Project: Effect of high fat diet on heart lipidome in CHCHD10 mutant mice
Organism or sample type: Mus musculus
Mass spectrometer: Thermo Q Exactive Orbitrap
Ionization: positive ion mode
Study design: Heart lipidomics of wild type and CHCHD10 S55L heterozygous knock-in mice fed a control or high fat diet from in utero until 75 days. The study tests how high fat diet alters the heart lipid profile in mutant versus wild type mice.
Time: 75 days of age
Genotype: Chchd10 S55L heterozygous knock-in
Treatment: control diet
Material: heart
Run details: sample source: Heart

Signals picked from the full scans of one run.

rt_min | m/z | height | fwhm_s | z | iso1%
16.11 | 832.583 | 3.8e8 | 15 | 1 | 55
16.11 | 928.589 | 1.3e7 | 10 | 1 | 51
16.11 | 911.561 | 4.7e6 | 12 | 1 | 49
16.13 | 651.534 | 8.2e6 | 12 | 1 | 47
16.15 | 740.521 | 3.1e7 | 12 | 1 | 47
16.15 | 854.564 | 1.4e7 | 15 | 1 | 55
16.23 | 772.526 | 2.3e7 | 12 | 1 | 51
16.23 | 794.509 | 4.8e6 | 10 | 1 | 46
16.30 | 728.518 | 5.3e6 | 9 | 1 | 41
16.30 | 792.589 | 4.9e6 | 14 | 1 | 48
16.32 | 706.537 | 1.1e8 | 13 | 1 | 42
16.32 | 725.555 | 4.6e7 | 8 | 1 | 42
16.40 | 703.574 | 9.4e8 | 10 | 1 | 44
16.40 | 858.599 | 1.9e7 | 10 | 1 | 52
16.42 | 858.524 | 1.7e7 | 12 | 1 | 55
16.44 | 651.534 | 5.1e6 | 14 | 1 | 48
16.46 | 836.542 | 2.3e8 | 13 | 1 | 51
16.50 | 732.553 | 2.6e8 | 14 | 1 | 46
16.50 | 738.646 | 2.3e8 | 13 | 1 | 47
16.52 | 577.518 | 5.2e6 | 13 | 1 | 42
16.54 | 804.550 | 2.5e7 | 9 | 1 | 55
16.54 | 737.640 | 8.9e6 | 15 | - | -
16.54 | 820.522 | 5.6e6 | 8 | 1 | 47
16.55 | 782.509 | 1.5e7 | 13 | 1 | 46
16.55 | 782.665 | 7.1e6 | 9 | - | -
16.55 | 741.654 | 4.7e6 | 13 | - | -
16.59 | 782.568 | 3.4e9 | 14 | 1 | 49
16.63 | 603.534 | 5.7e6 | 11 | - | -
16.65 | 904.589 | 3.9e8 | 11 | 1 | 53
16.65 | 880.590 | 5.2e6 | 10 | 1 | 53
16.67 | 627.534 | 3.4e8 | 11 | 1 | 44
16.67 | 887.563 | 1.7e8 | 11 | 1 | 54
16.67 | 729.589 | 9.3e7 | 11 | 1 | 45
16.69 | 808.583 | 1.1e9 | 13 | 1 | 52
16.69 | 909.544 | 1.3e7 | 16 | 1 | 52
16.71 | 820.583 | 9.7e6 | 11 | 1 | 51
16.73 | 623.503 | 1.0e7 | 10 | 1 | 39
16.73 | 808.662 | 5.9e6 | 10 | 1 | 57
16.73 | 930.605 | 5.3e6 | 13 | 1 | 55
16.75 | 764.521 | 6.4e8 | 10 | 1 | 49
